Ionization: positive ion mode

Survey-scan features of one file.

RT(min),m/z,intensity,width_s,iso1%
0.22,145.935,3.9e1,17,-
0.24,130.010,3.3e1,37,-
0.26,143.962,3.7e1,10,-
0.29,118.944,4.1e1,15,-
0.29,186.959,3.4e1,3,-
0.41,145.931,3.5e1,10,-
0.45,113.965,1.2e2,20,-
0.49,143.961,4.4e1,18,-
0.51,135.947,3.6e1,19,-
0.54,118.944,4.4e1,15,-
0.54,186.961,3.6e1,10,-
0.57,117.938,4.5e1,33,-
0.59,158.965,9.8e1,9,-
0.67,112.113,8.3e1,4,-
0.69,129.141,8.2e1,5,-
0.71,184.964,1.5e2,4,-
0.71,214.918,1.2e2,4,-
0.71,543.867,6.0e1,3,-
0.71,129.026,5.2e1,3,-
0.72,556.849,1.6e2,4,-
0.72,428.892,1.4e2,4,-
0.72,410.921,1.4e2,3,-
0.72,183.966,1.4e2,4,-
0.72,412.917,1.4e2,3,-
0.72,413.878,1.4e2,3,-
0.72,542.871,1.4e2,4,-
0.72,427.895,1.2e2,3,-
0.72,526.891,1.2e2,3,-
0.72,414.879,1.2e2,3,-
0.72,672.822,1.2e2,3,-
0.72,541.873,1.2e2,4,-
0.72,643.865,1.1e2,3,-
0.72,296.944,1.1e2,3,-
0.72,658.845,1.0e2,3,52
0.72,328.898,1.0e2,4,-
0.72,110.267,9.6e1,3,-
0.72,671.823,9.3e1,3,-
0.72,557.842,9.3e1,4,-
0.72,100.026,8.4e1,4,-
0.72,528.876,7.7e1,3,-
0.72,415.869,7.1e1,4,-
0.72,612.869,7.1e1,3,-
0.72,110.314,7.1e1,3,-
0.72,644.848,7.0e1,4,-
0.72,133.001,6.7e1,4,-
0.72,443.875,6.3e1,4,-
0.72,512.881,6.0e1,3,-
0.72,284.926,6.0e1,3,-
0.72,416.873,5.6e1,4,-
0.72,686.800,5.2e1,3,-
0.72,222.911,5.2e1,3,-
0.72,255.942,5.1e1,4,-
0.72,496.904,4.9e1,3,-
0.72,613.860,4.9e1,3,-
0.72,611.869,4.7e1,3,-
0.72,572.828,4.7e1,4,-
0.72,153.036,4.4e1,3,-
0.72,152.040,4.4e1,4,-
0.72,885.786,4.2e1,3,-
0.72,786.798,4.1e1,4,-
0.72,899.785,3.9e1,3,-
0.73,411.918,1.1e2,3,-
0.73,123.044,9.1e1,4,-
0.73,525.892,8.7e1,4,-
0.73,386.913,8.2e1,3,-
0.73,105.006,7.0e1,3,-
0.73,265.931,5.8e1,2,-
0.73,116.989,5.1e1,3,-
0.73,900.767,4.6e1,3,-
0.73,674.832,3.8e1,3,-
0.73,684.811,3.3e1,4,-
0.74,216.952,9.8e1,3,-
0.74,149.958,4.9e1,3,-
0.74,115.991,4.4e1,4,-
0.74,151.954,3.4e1,4,-
0.74,430.875,6.0e1,3,-
0.74,130.021,5.2e1,4,-
0.74,156.016,3.7e1,4,-
0.79,294.844,1.5e2,3,-
0.79,1141.388,8.4e1,3,-
0.80,1008.441,1.6e2,2,-
0.84,184.076,7.0e1,3,-
0.85,298.990,4.0e1,3,-
0.85,101.073,3.7e1,2,-
0.85,105.113,1.2e2,4,-
0.85,104.403,5.4e1,2,-
0.86,102.055,1.0e2,3,-
0.86,214.062,7.4e1,3,-
0.86,176.108,7.3e1,3,-
0.87,159.079,1.1e2,3,-
0.89,263.086,7.7e1,2,-
0.89,405.002,3.6e1,7,-
0.90,353.081,1.4e2,2,-
0.90,301.038,5.6e1,3,-
0.90,442.955,3.6e1,4,-
0.91,605.005,4.8e1,7,-
0.91,482.027,1.1e2,6,-
0.91,323.073,1.1e2,2,-
0.91,191.103,7.3e1,3,-
0.91,235.092,3.7e1,3,-
0.92,427.092,9.6e1,4,-
0.92,203.153,9.1e1,2,-
0.92,263.089,8.2e1,3,-
0.93,739.141,1.6e2,3,42
0.93,489.183,1.4e2,2,-
0.93,541.119,1.1e2,3,-
0.93,476.155,1.0e2,3,-
0.93,545.124,9.4e1,2,-
0.93,652.217,7.8e1,2,-
0.93,702.246,7.5e1,2,-
0.93,1163.262,7.4e1,2,-
0.93,432.167,5.9e1,2,-
0.93,106.051,5.0e1,3,-
0.93,478.002,3.6e1,2,-
0.93,174.041,3.5e1,4,-
0.93,204.088,3.3e1,4,-
0.94,177.041,1.5e2,2,-
0.94,476.004,1.4e2,2,-
0.94,365.099,1.3e2,3,-
0.94,256.084,1.3e2,2,-
0.94,141.020,1.3e2,3,-
0.94,245.097,1.1e2,2,-
0.94,238.041,1.0e2,2,-
0.94,348.070,9.4e1,3,-
0.94,834.075,8.7e1,2,-
0.94,337.085,6.7e1,3,-
0.94,129.024,5.8e1,4,-
0.94,225.014,5.4e1,3,-
0.94,707.192,4.9e1,3,-
0.94,249.038,4.9e1,3,-
0.94,576.085,4.9e1,3,-
0.94,115.040,4.7e1,6,-
0.94,134.048,3.9e1,4,-
0.94,131.050,3.8e1,3,-
0.94,157.016,3.6e1,13,-
0.94,351.063,3.5e1,3,-
0.95,495.007,9.6e1,8,-
0.95,174.077,6.4e1,4,-
0.95,513.958,6.0e1,3,-
0.95,275.995,4.7e1,8,-
0.95,613.166,4.4e1,3,-
0.95,398.048,3.9e1,2,-
0.96,130.088,9.9e1,3,-
0.96,219.028,5.7e1,4,-
0.96,518.991,3.6e1,4,-
0.98,230.991,9.0e1,11,-
0.98,277.026,8.0e1,4,-
0.99,277.031,7.5e1,8,-
1.00,118.087,1.3e2,5,-
1.03,219.032,3.5e1,4,-
1.08,131.037,3.5e1,8,-
1.15,346.043,6.6e1,9,-
1.15,277.032,4.1e1,3,-
1.18,340.076,5.6e1,3,-
1.18,233.059,5.1e1,9,-
1.18,162.023,3.6e1,10,-
1.20,229.955,6.6e1,5,-
1.21,405.980,3.7e1,5,-
1.22,177.040,9.6e1,6,-
1.22,141.020,9.4e1,6,-
1.23,256.083,7.2e1,5,-
1.23,230.993,3.8e1,4,-
1.23,256.080,7.2e1,4,-
1.23,124.041,5.5e1,4,-
1.31,277.031,1.2e2,10,-
1.31,302.133,4.9e1,3,-
1.32,346.039,3.4e1,7,-
1.35,128.952,4.7e1,10,-
1.40,332.130,3.3e1,5,-
1.43,104.054,4.3e1,6,-
1.44,251.069,6.7e1,7,-
1.44,346.045,6.1e1,9,-
1.45,133.033,1.1e2,7,-
1.45,162.024,1.4e2,9,-
1.45,340.079,1.2e2,8,23
1.45,311.096,6.8e1,6,-
1.45,362.007,6.1e1,4,-
1.46,308.593,1.1e2,5,-
1.46,361.000,6.4e1,8,-
1.46,668.068,5.8e1,5,-
1.46,669.077,5.6e1,5,35
1.46,291.062,3.4e1,5,-
1.47,290.082,4.0e1,10,-
1.49,664.103,9.1e1,5,-
1.49,483.107,3.4e1,8,-
1.49,665.122,3.3e1,5,-
1.51,141.960,1.4e2,97,-
1.54,130.971,5.1e1,5,-
1.56,196.048,9.1e1,6,9
1.56,358.101,6.5e1,3,-
1.56,411.008,4.1e1,4,-
1.57,491.968,4.2e1,5,-
1.57,186.959,3.3e1,11,-
1.65,130.051,1.1e2,9,-
1.66,228.969,1.0e2,7,-
1.66,326.962,7.0e1,2,-
1.66,298.013,3.9e1,5,-
1.67,211.965,1.0e2,6,15
1.67,256.968,5.5e1,5,-
1.67,228.007,4.5e1,4,-
1.67,229.974,4.3e1,6,-
1.74,128.953,5.1e1,13,-
1.76,186.963,3.9e1,7,-
1.80,270.095,4.2e1,4,-
1.83,173.141,6.8e1,5,-
1.84,309.024,4.6e1,3,-
1.84,334.139,3.6e1,4,-
1.84,322.102,4.0e1,4,-
1.85,470.099,6.0e1,3,-
1.85,482.098,5.3e1,5,29
1.85,346.053,3.5e1,4,-
1.87,613.151,1.4e2,5,-
1.87,308.086,8.7e1,6,-
1.88,165.057,1.5e2,3,-
1.88,613.144,1.3e2,4,-
1.88,312.129,7.6e1,3,-
1.88,147.046,3.3e1,3,-
1.89,165.055,1.4e2,3,-
1.89,484.109,1.1e2,4,-
1.89,136.078,7.3e1,4,-
1.89,355.071,4.8e1,4,-
1.89,130.053,4.0e1,5,-
1.90,328.122,4.1e1,3,-
1.92,158.963,1.3e2,19,-
1.92,186.959,4.7e1,17,-
1.94,241.150,3.3e1,5,-
1.95,130.012,3.7e1,5,-
1.97,372.116,4.1e1,3,-
2.00,138.092,6.6e1,4,-
2.00,412.162,5.0e1,3,-
2.01,241.153,3.7e1,3,-
2.03,186.958,4.5e1,12,-
2.04,147.049,1.4e2,3,-
2.17,180.088,1.5e2,3,-
2.17,342.137,7.6e1,2,-
2.20,111.023,3.4e1,9,-
2.21,186.955,5.4e1,4,-
2.25,306.097,3.3e1,2,-
2.36,128.952,6.7e1,28,-
2.39,209.045,1.5e2,3,-
2.39,180.066,9.3e1,3,-
2.39,227.076,6.9e1,3,-
2.43,164.071,9.6e1,4,-
2.43,130.009,4.4e1,36,-
2.44,125.023,9.2e1,3,-
2.44,359.002,8.1e1,4,-
2.44,329.049,7.1e1,3,-
2.45,138.055,6.4e1,3,-
2.47,247.130,3.7e1,3,-
2.51,385.100,3.7e1,4,-
2.52,127.040,7.5e1,3,8
2.52,109.029,3.5e1,3,-
2.53,328.085,1.2e2,4,-
2.53,431.995,1.1e2,3,-
2.53,118.033,1.1e2,3,-
2.53,166.036,9.9e1,2,11
2.53,148.026,9.2e1,3,-
2.53,460.946,6.3e1,3,-
2.53,313.054,3.9e1,2,-
2.53,341.997,3.8e1,4,-
2.55,240.049,1.3e2,2,-
2.55,454.160,6.3e1,2,-
2.55,167.093,9.6e1,4,14
2.56,167.091,1.1e2,4,12
2.56,121.084,8.7e1,3,-
2.56,485.203,5.7e1,3,-
2.56,131.051,4.4e1,3,-
2.60,344.079,4.1e1,3,-
2.60,128.953,6.7e1,36,-
2.62,365.184,4.3e1,4,-
2.63,371.000,1.3e2,3,-
2.63,358.086,6.4e1,5,-
2.63,341.045,4.3e1,3,-
2.63,342.110,4.2e1,4,-
2.64,158.083,1.1e2,6,-
2.64,155.036,8.5e1,3,-
2.64,137.026,4.4e1,3,-
2.64,252.072,3.7e1,3,-
2.65,195.122,3.3e1,6,-
2.66,429.129,3.4e1,3,-
2.66,127.041,3.4e1,3,-
2.67,194.084,1.2e2,3,-
2.67,132.086,6.7e1,2,-
2.67,130.090,4.8e1,4,-
2.69,220.118,1.4e2,3,-
2.73,182.045,3.4e1,3,-
2.74,228.050,4.3e1,4,-
2.74,206.044,4.2e1,2,-
2.81,314.007,3.3e1,3,-
2.82,400.140,9.6e1,3,-
2.82,225.075,3.7e1,4,-
2.82,188.112,1.1e2,2,-
2.83,130.968,9.3e1,80,-
2.84,113.965,1.3e2,80,-
2.90,192.141,1.4e2,3,-
2.90,186.958,6.4e1,38,-
2.93,102.015,4.6e1,55,-
2.99,158.004,1.0e2,70,-
2.99,111.020,3.8e1,22,-
3.02,239.148,3.5e1,5,-
3.03,916.020,3.5e1,3,-
3.04,767.953,1.5e2,4,42
3.04,817.057,6.4e1,4,-
3.04,737.993,5.6e1,3,-
3.04,130.069,5.0e1,3,-
3.04,313.929,4.8e1,7,-
3.04,479.965,4.7e1,6,-
3.04,670.981,4.2e1,2,-
3.04,1184.177,1.0e2,2,51
3.04,766.947,9.2e1,3,-
3.04,779.132,8.8e1,4,53
3.04,1090.024,8.4e1,2,-
3.04,196.048,8.1e1,6,-
3.04,845.086,8.0e1,3,-
3.04,128.055,5.7e1,3,-
3.04,1458.150,5.5e1,2,-
3.04,147.033,5.4e1,3,-
3.04,1233.116,4.7e1,3,-
3.04,1264.136,4.6e1,3,-
3.04,1238.100,4.5e1,3,-
3.04,1240.103,3.9e1,3,-
3.04,960.968,3.8e1,4,-
3.04,619.067,3.8e1,3,-
3.04,1220.076,3.8e1,2,-
3.05,1091.026,1.4e2,3,56
3.05,1039.111,1.4e2,3,35
3.05,422.055,1.2e2,4,-
3.05,959.153,1.1e2,3,43
3.05,507.943,9.6e1,4,-
3.05,358.095,8.0e1,5,-
3.05,1231.134,8.0e1,3,-
3.05,404.044,7.7e1,3,-
3.05,640.029,6.7e1,4,24
3.05,479.974,4.7e1,6,-
3.05,745.124,4.7e1,3,-
3.06,668.982,1.2e2,4,41
3.06,654.007,1.1e2,4,-
3.06,476.969,7.5e1,6,-
3.06,506.937,5.1e1,3,-
3.06,1159.023,4.6e1,2,51
3.06,818.048,3.4e1,4,71
3.07,867.046,6.7e1,5,-
3.08,474.966,1.5e2,5,-
3.08,477.974,1.4e2,5,-
3.08,914.031,7.7e1,5,-
3.08,459.998,5.4e1,6,-
3.08,364.084,4.3e1,5,-
3.11,392.147,1.4e2,3,-
3.15,186.958,6.7e1,15,-
3.15,334.031,4.3e1,2,-
3.16,128.953,6.6e1,15,-
3.17,475.976,4.3e1,3,-
3.20,413.136,7.0e1,2,-
3.21,191.034,1.2e2,3,-
3.23,130.010,5.1e1,15,-
3.27,111.020,4.6e1,15,-
3.31,102.014,4.6e1,14,-
3.32,393.067,8.2e1,4,-
3.32,283.175,3.5e1,3,-
3.33,259.123,4.1e1,3,-
3.33,351.095,3.8e1,2,-
3.33,391.094,3.5e1,4,-
3.34,907.239,1.3e2,3,-
3.34,494.112,1.2e2,3,-
3.34,184.117,1.1e2,3,-
3.34,942.155,8.0e1,3,-
3.34,865.200,6.9e1,3,-
3.34,368.098,6.4e1,4,-
3.34,401.097,6.2e1,2,-
3.34,185.122,5.7e1,2,-
3.34,239.049,5.3e1,4,-
3.34,996.077,4.5e1,3,-
3.34,573.150,3.9e1,2,-
3.34,745.078,3.8e1,2,-
3.34,1041.114,3.8e1,3,-
3.34,532.062,3.3e1,3,-
3.35,467.064,1.1e2,3,-
3.35,438.116,4.1e1,2,-
3.35,336.113,3.8e1,4,-
3.35,468.060,3.4e1,3,-
3.37,279.136,3.5e1,3,-
3.41,139.039,6.3e1,2,-
3.42,225.076,1.5e2,2,-
3.42,440.034,9.2e1,3,-
3.42,353.999,6.7e1,2,-
3.42,411.082,5.5e1,4,-
3.42,425.083,3.8e1,3,-
3.45,128.952,6.4e1,10,-
3.46,186.958,6.3e1,8,-
3.48,130.010,6.3e1,28,-
3.52,369.112,6.8e1,3,-
3.56,279.134,1.5e2,3,-
3.68,369.116,1.2e2,3,22
3.68,125.024,4.4e1,3,-
3.70,207.069,5.6e1,3,-
3.72,380.075,8.5e1,3,-
3.73,176.059,8.1e1,3,-
3.73,410.035,7.0e1,3,-
3.73,372.114,5.7e1,3,-
3.73,791.173,4.1e1,3,-
